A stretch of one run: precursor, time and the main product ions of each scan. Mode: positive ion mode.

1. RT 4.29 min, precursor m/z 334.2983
strong (>30%): 272.2588 239.9492 132.1003 156.8920 171.1196 213.0914 299.8977 310.8983 214.9186
medium (5-30%): 272.2830 222.9496 214.9419 272.9130 266.8942 243.0556 306.8504 184.0681 318.2818 273.2606 201.0687 262.0682 279.2117 287.9061 334.2959 129.0683 168.0529 209.1380 232.1419 146.1122 271.2857 51.9630 143.9469 300.1561 294.9138 314.8950 155.0588

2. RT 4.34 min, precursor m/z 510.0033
strong (>30%): 428.8400 386.4714 442.5023 508.3338 508.1499 437.1256 456.2555 504.5560 428.9925 480.2742 484.7831 336.1073 471.1124 386.8430 327.1610 403.2519 421.3112 297.2586 115.0334 415.2542 369.3859 464.8649 507.2530 427.8768 469.1847 505.0610 430.8565 507.3567 273.2190 466.4272 434.1035 135.0011 432.0174 405.8723 466.8826 508.2531

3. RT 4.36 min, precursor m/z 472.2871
strong (>30%): 141.0482 142.0561 185.0352 287.1172 222.2050 361.8140 328.3852 428.2913 244.1237 428.3138
medium (5-30%): 345.3257 139.0450 370.1507 114.0159 186.1074 225.1170 338.2620 457.2458 224.1035 237.1386 372.2391 366.9395 387.0971 339.9102 188.1055 295.1464 323.2334 428.3045 320.8883 360.8726 366.2616 183.0793 337.2409 384.2496 452.1775 202.1816

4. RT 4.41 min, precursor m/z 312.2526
strong (>30%): 295.9292 258.8927 241.1492 211.0985 250.8978 242.1912 246.8939 158.9295 240.2112 221.9232 185.0381 290.8937 97.9951 212.9288 214.8486 276.9109 308.0152 237.8833 245.8949 277.9137 242.9254 262.8899 163.0499 294.9161 258.9222 259.9377 289.9345 263.1802 110.0540 228.9739 271.9544 310.1307 214.9215 161.0927 222.9139 278.8919

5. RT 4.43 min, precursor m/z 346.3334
strong (>30%): 284.2935 285.3014 328.3153 234.8804 244.1327 299.9080 230.9253
medium (5-30%): 128.0602 219.0290 220.0752 222.1336 221.8758 329.3551 253.1358 323.1938 131.0781 227.2196 131.0007 211.0840 241.0349 107.0884 146.1121 326.9807 319.2405 329.3082 281.1125 289.6941 309.1962 336.1944 215.0848 278.0496 304.8989 317.1614 231.0885 281.0826 164.1209

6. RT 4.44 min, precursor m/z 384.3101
strong (>30%): 384.3104 313.2053 364.9112 291.8613 336.2199 279.8933 162.0584 299.8942 324.0919 153.0222 197.0307 121.0991 306.9758 329.8715 356.8910
medium (5-30%): 295.8847 233.9029 318.9030 243.0432 374.9144 341.2312 376.1671 250.9073 319.9766 346.8943 363.2299 290.8971 187.1381 368.8771 299.3090 64.9682 374.8759 331.2276 215.0615 130.9278

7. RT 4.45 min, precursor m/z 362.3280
strong (>30%): 300.2898
medium (5-30%): 256.2634 301.2926 258.8200 146.1203 135.0796 281.1062 305.1285 225.1141 249.8438 276.9797 132.1072 238.2531 158.1178 155.0193 292.9062 303.3730 171.9637 271.2761 302.0407 214.9480 157.0965 257.2641 264.8739 269.9902 291.8956 344.3248 341.4043 340.3797 139.0333 257.8738 362.3314 260.9041 289.9382 177.1588 220.0666

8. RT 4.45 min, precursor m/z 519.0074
strong (>30%): 261.0365 498.4872 509.7965 349.1952 392.8513 507.2848 405.2393 516.4963 262.0383 446.1076 135.0588 435.2561 451.9973 98.9861 387.8528 410.2032 498.9778 311.1266 395.4854 447.3225 480.4818 375.8781 451.4844 411.1020 319.9128
medium (5-30%): 442.4975 508.0645 408.8105 425.8343 450.8715 474.8149 339.2211 312.9078 360.9821 374.1641 402.8325

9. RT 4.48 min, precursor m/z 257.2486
strong (>30%): 198.9184 142.9892 76.1011 209.0863 136.9911 106.0925 202.1617 216.9266 152.9313 152.9559 180.9192 199.9281 156.0238 172.9562 174.9903 156.8896 102.0870 133.0989 254.9499 120.9547 234.9483
medium (5-30%): 212.9985 252.9626 212.9202 190.9668 235.9333 218.9408 179.9894 236.9432 218.0088 185.0274 156.9668 246.7222 199.0011 235.9669

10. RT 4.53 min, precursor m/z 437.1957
strong (>30%): 437.1933 199.1163
medium (5-30%): 184.0332 139.0286 293.0351 336.9099 368.8801 154.0081 268.9389 360.8650 124.1164 254.2201 382.3221 395.1925 346.8909 109.1005 382.0421 158.0652 304.8680 352.8434 256.1201 263.1578 377.1942 264.2657 232.9216 278.1759 235.1428 325.0633 384.3744 320.9168 321.0202 333.1783 378.8610 424.1245 363.2644 253.1525

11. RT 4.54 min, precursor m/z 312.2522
strong (>30%): 294.9220 276.9071 169.0600 220.0310 284.1589 121.0620 143.9970 163.0652 197.9951 105.0707 193.0697 130.9279 159.0795 207.1180 134.9432 230.9299 155.1406 171.8828 176.9417 218.8554 290.8972 219.0879 295.0472 170.9948 258.8972 212.9985 239.0874 112.8952 229.1004 272.9066
medium (5-30%): 192.0099 224.9111 259.8929 174.9867 119.0852 267.9383

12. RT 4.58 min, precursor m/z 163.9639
strong (>30%): 156.9617 132.0088 133.9764 120.0639 107.0472 111.9609 124.9762 121.0247 97.9589 110.0560 140.0293 112.9903 144.0017 125.9935 111.0452
medium (5-30%): 161.0523 125.8729 95.9952

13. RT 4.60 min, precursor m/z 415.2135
strong (>30%): 119.0840 107.0863 275.8550 314.0659
medium (5-30%): 317.8524 261.1544 300.9662 313.1982 104.0618 300.8890 338.9149 105.0726 200.1980 315.0784 320.9021 156.8869 331.2151 257.1042 372.2424 120.0922 284.8833 352.8690 353.8673 121.0991 201.1983 222.9045 371.2377 391.3698 171.1195 394.2119 182.0632 371.8741 396.2212 259.8735 317.1967 229.1544

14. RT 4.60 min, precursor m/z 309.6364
strong (>30%): 276.9067 294.9187 249.0989 261.9296 298.6726 272.8899 142.9915 160.0416 206.2572 216.0806 262.8704 268.9157 138.0592 194.9006 299.8941 222.9109 236.1439 300.9145 270.9221 151.0358 206.0944 240.9299 255.2070 259.2455 287.9256 215.1139 252.2384 282.9429 304.9474 254.8735 269.9245 120.0050 274.0707 149.1303 308.1268 247.1189

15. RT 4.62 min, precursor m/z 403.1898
strong (>30%): 218.1843 196.2079 197.2095 220.0664 215.0587 238.1657 322.0400 359.0987 149.0066 173.0635 254.1819 320.8774 218.8937 242.1201 173.9516 352.0105 153.0248 256.2568 297.8999
medium (5-30%): 164.9833 298.0991 363.1619 133.8825 211.1457 300.2987 321.2018 146.1146 315.9195 161.1255 282.2176 353.1421 400.3053 274.0150 281.2361 304.8956 357.1978

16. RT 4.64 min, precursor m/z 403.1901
strong (>30%): 218.1887 400.3041 129.0526 300.2992 344.3125 109.0278 236.1595 352.1450 181.0825 193.8250 236.1320 153.0888 317.1404 337.1545 384.3197 254.9151 298.1644 309.8823 332.8007 301.2876 196.2073 358.8841 171.1210 268.9976 264.8997 370.1621 385.8849 401.3047 148.9217 330.8768 323.2298 153.9859 227.0879 236.2329 328.8791 341.1874

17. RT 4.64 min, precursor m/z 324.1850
strong (>30%): 196.2061 203.0961 128.1391 316.9952 210.1259 222.1190 186.1411 235.0940 263.1191 313.0098 154.9896 110.1083 189.1790 133.1012 194.1630 259.0889 294.9141 150.0769 201.0237 272.9297
medium (5-30%): 116.9354 218.8938 252.9057 125.0977 297.1042 206.9836 276.9101 258.9160 315.9267 308.9097 238.2333 237.8988 185.0680 109.1026 178.2140 236.0739

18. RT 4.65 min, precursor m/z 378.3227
strong (>30%): 272.2565 378.3230 273.2585
medium (5-30%): 316.2832 196.2042 317.2857 114.0945 190.1460 207.1381 132.1027 280.8694 286.8880 310.9090 236.9090 148.0081 272.8968 184.2029 268.8410 146.1264 273.1203 109.0984 312.1377 233.8118 183.8551 204.9541 260.2363 232.0482 149.9599 356.8861 210.2197 279.0623 352.2831 272.8180 133.1035 214.1497 291.1383

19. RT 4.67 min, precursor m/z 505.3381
strong (>30%): 505.3353
medium (5-30%): 373.0722 460.1594 306.8611 233.0551 422.1523 444.1646 285.1187 438.8236 139.0333 456.8672 251.0902 350.2626 177.1165 106.0782 251.1722
weak (<5%): 175.1420 239.0567 173.0949 246.9472 287.0868 425.2352 456.1448 439.8200 231.2520 438.1632 442.1464 445.1208 456.5059 457.1478 502.1327 256.2633 271.2073 503.3561 486.2504 498.0406

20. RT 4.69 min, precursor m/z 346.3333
strong (>30%): 284.2933
medium (5-30%): 223.1072 297.9070 285.3116 278.9261 339.8918 134.9479 328.3187 209.0893 275.9347 114.0924 181.1146 239.1767 144.0878 151.1167 240.2694 194.9117 78.0322 336.2604 147.0804 316.1141 132.1026 142.0182 245.2468 253.8587 150.1110 212.9174 299.2714 185.0329 285.2896 316.2096 161.0120 228.9019 271.2073 344.2657 298.2744

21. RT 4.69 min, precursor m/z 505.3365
strong (>30%): 505.3294
medium (5-30%): 456.1534 383.8286 438.3197 336.9135 332.2132 94.0719 489.2820 391.8387 387.1715 439.1404 212.0853 225.0544 437.1961 121.0598 286.8948 324.8804 439.0362 458.1564 277.1452 369.1296 387.0541 159.0771 486.2554 300.8942 485.8038 275.1588 401.0421 360.1739 412.2845 430.8481 273.1104 329.1895 334.8540 357.2996 408.2156

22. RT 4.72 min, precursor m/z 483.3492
strong (>30%): 337.2512 412.2829 319.2406 209.1363 413.2837 227.1404
medium (5-30%): 430.2922 158.0789 355.2570 214.1729 163.1491 93.9677 293.2324 231.1733 424.2635 412.3609 141.0470 212.1228 298.9823 118.0500 215.1899 450.2422 135.1350 138.8152 210.1143 397.8577 158.1001 159.1192 189.1571 193.0421 228.1430 344.2692 225.2005 226.1447 132.0340 151.9662

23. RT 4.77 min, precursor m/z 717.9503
strong (>30%): 448.3017 466.3116 302.3026 505.2483 289.1393 535.5403 437.2144 628.7416 340.2658 488.3012 495.7971 587.3969 589.6068 511.2838 586.2796 430.2911 490.3030 684.2832 486.8475
medium (5-30%): 339.2759 654.7750 412.3016 473.2903 518.1744 528.8002 681.7569 319.2931 438.2029 673.0704 505.2796 623.2145 516.2745 590.8003 604.7615 529.8252 653.0812

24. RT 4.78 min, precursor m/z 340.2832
strong (>30%): 340.2856 242.9152 267.9156
medium (5-30%): 214.9975 136.0754 212.9232 237.0988 175.0999 324.1602 139.0919 154.0476 109.0112 297.2276 202.9912 236.0953 246.8660 203.0621 155.0837 149.0237 290.1210 302.9436 229.1487 76.0837 256.3047 324.0957 310.9160 233.0977 301.0632 259.1785 259.9508 333.2798 240.2175 303.0751 298.3430 239.0506 252.0556

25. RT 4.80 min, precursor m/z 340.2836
strong (>30%): 234.8746 241.1619 237.0377 242.9257 260.9043 174.9895 253.1907 267.9614 152.0596 216.8799 226.9922 207.0982 312.9115 219.0853 240.0913 256.8890 149.0238 222.1429 314.9202 216.0284 240.2362 261.9623 158.9167 209.9762 275.9150 317.1974 324.2787 233.0948 198.1885 206.8979 232.2272 216.9678 232.9886
medium (5-30%): 304.3614 186.1168 212.9407

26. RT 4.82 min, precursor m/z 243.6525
strong (>30%): 201.0765 141.0490 109.1172 159.0370 226.2499 142.0309 193.9415 151.1412 228.9412 121.1037 167.0277 168.0686 187.0976 187.0350 79.9786 225.9864 183.0659 223.9519 241.0971 225.1232 97.0662 185.0898 201.9499 214.9335
medium (5-30%): 192.1700 196.0523 200.2013 226.2197 131.9816 185.0411 237.0978 186.1032 232.8884 228.1173 219.0912 191.1485

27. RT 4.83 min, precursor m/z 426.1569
strong (>30%): 323.1286 369.1304 120.0026 426.1540 325.2535 282.1677 219.9811 369.0228 267.0993 390.8788
medium (5-30%): 270.1668 324.1267 256.8974 120.0466 296.1862 323.2228 407.1636 175.9881 208.0008 277.8544 173.0378 147.9985 199.0911 282.8932 307.1366 364.9079 119.9377 222.0568 280.1467 321.0524 315.1778 325.1172 276.1793 141.0859 366.8977 369.2024

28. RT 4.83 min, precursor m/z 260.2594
strong (>30%): 106.0849 216.9331 198.9310 234.9531 185.9024 220.0902 219.1117 147.8170 175.9644 179.1367 66.0161 199.9199 194.9121 204.1520 146.1124 166.1736 210.8850 137.9730 203.1557 218.9204 140.1190 202.9516 253.9476 169.9017 215.1464 236.9458 125.0122 230.9347 166.9565 242.2398
medium (5-30%): 136.9074 91.0714 136.9307 248.9361 212.9204 200.9251

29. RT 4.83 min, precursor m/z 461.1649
strong (>30%): 329.1728 438.1415 253.1445 456.1567 271.1587 328.1774 346.1957 132.0035 310.1777 342.3643 149.0143 267.1708 428.8647 430.3159 408.9233 424.1205 220.0519 356.1746 283.1609 318.9070 399.1387 135.0797 184.0791 405.2634 187.9883 311.1793 332.2823 410.1429 280.8495 362.1471 455.1516 341.2468 388.8328 370.8897 404.1751 263.8876

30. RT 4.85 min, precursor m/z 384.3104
strong (>30%): 384.3067
medium (5-30%): 282.9097 318.8605 160.0619 282.8595 364.0608 364.1974 145.1785 354.1221 264.8964 290.1514 290.8905 294.9174 197.1899 95.0854 227.0489 107.0946 149.0697 313.2015 333.2507 137.1354 327.2039 360.9177 285.7940 295.2214 189.1598 213.0566 296.1962 362.8625 151.1117 204.8714 341.2387 175.0157 379.9068 256.1199 269.9149

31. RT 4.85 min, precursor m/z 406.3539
strong (>30%): 300.2885 344.3119
medium (5-30%): 406.3513 296.2553 301.2980 138.1271 134.9386 290.9040 253.1429 364.9151 302.2930 316.9668 123.1145 235.1366 237.1416 317.2041 321.2196 169.9690 255.9226 341.2534 102.0931 328.8538 162.0965 240.1188 168.1071 172.1150 262.9771 190.1431 256.2643 346.3168 134.0690 299.2162 345.3218 156.0859 188.0017 274.2817

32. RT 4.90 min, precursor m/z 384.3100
strong (>30%): 384.3063
medium (5-30%): 271.8823 223.0892 106.9279 194.9147 342.1799 351.7642 355.0021 295.1941 305.0588 333.2103 93.0714 285.3470 297.8999 297.1657 332.8804 138.9699 304.1944 113.0664 121.0597 320.1083 332.1296 284.9171 276.9133 277.1351 336.8805 366.2956 285.9386 185.1139 316.8180 230.9193 295.2180 338.7265 354.8747 332.0934 346.9240

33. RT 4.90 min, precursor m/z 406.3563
strong (>30%): 300.2865 344.3142 406.3520 92.9877
medium (5-30%): 123.1189 214.9157 344.2655 190.1458 265.9852 348.9497 353.1383 363.0709 295.2693 294.8866 324.3713 345.3208 384.8617 238.2532 256.2682 399.1401 370.8740 139.0731 254.2390 296.2576 388.8049 262.0908 341.1762 226.0848 176.1199 314.8845 303.0957 384.1441 145.0994 284.8365 318.9031 254.9340

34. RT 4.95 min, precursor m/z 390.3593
strong (>30%): 284.2938 328.3188 390.3611 132.1026 116.0710 329.3224
medium (5-30%): 280.9093 240.9424 146.1161 302.8708 318.2003 382.9133 214.9158 286.2751 288.8824 301.8643 302.3028 150.0232 285.1488 243.0867 98.0227 214.1205 301.1598 299.2093 328.3851 296.0491 330.8405 355.8759 240.2652 294.9242 298.2777 251.1280 324.1601 205.1334 273.0939 294.1664

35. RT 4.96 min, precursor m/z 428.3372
strong (>30%): 428.3347
medium (5-30%): 156.9294 265.7971 342.6621 353.2169 421.0822 225.9712 257.1491 205.1591 107.0864 268.1305 135.0796 313.2103 373.1067 269.0334 289.8500 373.3757 310.8809 294.8935 95.0873 141.0456 101.0567 233.0642 358.2701 381.4008 194.1241 205.1277 232.8062 282.2744 336.2602 426.2323 241.1617 243.1487 179.0784 386.8563 269.1411

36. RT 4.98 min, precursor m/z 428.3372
strong (>30%): 428.3344
medium (5-30%): 119.0870 107.0842 324.8980 355.8795 387.1280 135.0847 342.1614 336.8584 226.9648 282.2438 354.9533 185.0733 247.0908 269.1376 341.2349 301.1700 321.1303 210.0363 326.2438 300.3249 395.2000 245.2683 260.9135 302.1303 143.9301 283.2006 320.9022 358.8385 370.1388 170.0934 277.0886 327.9813 303.1268 215.9929 295.1905

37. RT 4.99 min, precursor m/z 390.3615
strong (>30%): 328.3196 390.3560 269.1383 305.1671 240.2590
medium (5-30%): 146.1174 329.3249 143.0843 145.1089 298.9133 126.0894 195.1395 164.9245 323.1686 113.9585 151.9906 175.1497 372.3461 147.1263 251.1295 149.0203 228.2340 252.1328 121.0269 285.3040 330.3268 263.1704 328.2731 145.0921 337.9069 268.3029 284.2924 301.9401 319.8448 287.1490 118.0866

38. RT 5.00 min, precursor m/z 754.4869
strong (>30%): 340.2785
medium (5-30%): 437.1922 438.1942 274.2848 115.0375 679.3125 184.0720 341.2892 568.8038 260.2488 619.0981 366.1774 671.0229 577.8141 436.9211 567.5617 437.2455 332.1294 438.2317 439.1941 709.2619 726.3350 369.3241 623.0139 670.2863 333.1052 410.3316 554.7042 634.2341 598.7160 662.2927 439.2483 648.7421 535.2454 559.7561 573.2715

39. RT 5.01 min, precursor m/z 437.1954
strong (>30%): 437.1940 303.1230
medium (5-30%): 192.0318 217.9822 250.1831 390.1785 288.1523 148.1241 176.9310 274.1794 346.9031 303.8162 75.0325 157.0813 267.9479 395.2829 434.3741 276.1623 370.9044 373.3484 379.1974 330.3231 390.8467 415.2049 113.0029 284.1486 378.8595 413.1931 142.9606 411.0652 141.0408 267.0630 360.8607 420.1355 435.3842 121.0619

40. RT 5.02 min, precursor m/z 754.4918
strong (>30%): 340.2797
medium (5-30%): 184.0745 437.1898 185.0786 632.7573 341.2932 285.1419 697.4987 343.2843 629.7289 653.7670 183.0763 442.0330 523.7806 556.7344 342.2753 438.2054 715.4740 340.3609 340.9225 424.1321 524.0583 460.7649 439.2107 479.1843 565.5969 629.2349 613.0259 751.4364 673.2866 284.1989 415.8008 241.0163 583.7193 182.1034 189.0940

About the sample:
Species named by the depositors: Bryozoan and Tunicates
Mass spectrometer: maXis
Preparation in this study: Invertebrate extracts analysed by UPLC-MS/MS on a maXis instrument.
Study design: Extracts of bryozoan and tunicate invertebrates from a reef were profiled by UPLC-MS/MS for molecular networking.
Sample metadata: material: invertebrate extract (bryozoan or tunicate); method: UPLC-MS/MS, maXis
Project: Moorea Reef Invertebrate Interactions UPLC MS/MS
